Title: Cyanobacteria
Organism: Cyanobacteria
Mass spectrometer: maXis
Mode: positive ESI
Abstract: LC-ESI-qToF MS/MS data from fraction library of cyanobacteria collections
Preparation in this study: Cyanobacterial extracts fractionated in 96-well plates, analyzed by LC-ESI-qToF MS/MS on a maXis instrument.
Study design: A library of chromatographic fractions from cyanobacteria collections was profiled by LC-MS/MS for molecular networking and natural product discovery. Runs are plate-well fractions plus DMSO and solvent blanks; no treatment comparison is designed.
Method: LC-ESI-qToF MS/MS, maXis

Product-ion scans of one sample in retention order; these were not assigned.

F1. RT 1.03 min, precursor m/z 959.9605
strong (>30%): 959.966
medium (5-30%): 614.208 795.784 805.746 809.966 810.249 827.802 852.664 857.517 957.175

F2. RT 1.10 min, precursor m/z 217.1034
strong (>30%): 217.105
medium (5-30%): 107.087 128.984 130.023 131.090 133.017 138.089 141.975 153.053 157.082 164.098 171.139 174.934 176.935 181.127 184.101 185.933 194.116 196.943 203.045 215.090 215.174

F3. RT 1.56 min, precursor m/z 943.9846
strong (>30%): 943.993
medium (5-30%): 358.839 393.873 529.252 552.788 555.032 684.092 770.886 778.758 805.886 810.117 854.964 905.650

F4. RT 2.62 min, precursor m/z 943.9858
strong (>30%): 943.992
medium (5-30%): 120.991 329.008 392.170 405.082 482.841 511.274 607.740 640.773 701.969 721.186 747.355 755.746 759.898 783.425 784.378 806.074 809.835 897.048

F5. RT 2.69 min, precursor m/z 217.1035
strong (>30%): 217.105
medium (5-30%): 93.069 95.031 113.970 122.991 125.056 130.989 146.998 150.989 156.126 173.076 175.119 175.936 178.923 183.100 186.925 192.951 196.957 197.916 201.101 211.207 215.083

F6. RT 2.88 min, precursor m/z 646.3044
strong (>30%): 628.298 629.302 630.297
medium (5-30%): 133.103 175.132 181.038 208.081 220.065 230.099 235.000 244.133 276.157 280.110 299.158 344.187 480.143 596.267 631.302 646.309
weak (<5%): 156.069 166.131 183.060

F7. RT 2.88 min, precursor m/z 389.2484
strong (>30%): 389.252
medium (5-30%): 98.060 121.028 149.023 150.035 166.082 170.097 177.113 197.111 198.085 199.019 209.084 239.133 272.909 316.085 327.934 333.060 350.025 358.121 373.228 387.202 387.389

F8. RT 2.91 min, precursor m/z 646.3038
strong (>30%): 628.298 629.301 630.298
medium (5-30%): 184.095 224.049 244.131 276.157 277.161 280.108 299.158 344.176 560.300 596.271 631.300 646.309
weak (<5%): 116.074 121.105 158.064 174.111 344.154

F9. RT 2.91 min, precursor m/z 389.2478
strong (>30%): 389.252
medium (5-30%): 139.966 146.099 147.116 149.023 173.086 180.971 209.049 214.089 219.068 245.150 246.163 247.014 267.938 300.882 327.231 331.207 336.234 347.056 369.190 371.001 387.229

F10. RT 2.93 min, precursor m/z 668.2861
strong (>30%): 668.291
medium (5-30%): 224.090 321.150 325.132 326.140 339.154 422.192 423.203 582.273 632.312
weak (<5%): 124.039 166.092 239.108 277.147 277.176 503.237 506.247 576.263 587.251 607.353 614.300 633.323

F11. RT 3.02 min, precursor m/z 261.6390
strong (>30%): 105.069 144.089 148.071 168.084 178.089 192.103 192.125 197.106 219.082 222.136 226.122 230.126 234.104 250.057 253.136 257.124

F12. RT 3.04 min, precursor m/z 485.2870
strong (>30%): 337.251 412.285 413.273 430.294 448.304 466.314 470.284 485.288
medium (5-30%): 158.081 199.146 209.133 211.149 213.163 215.178 227.142 319.243 320.246 338.253 431.300 449.306 456.247 467.319
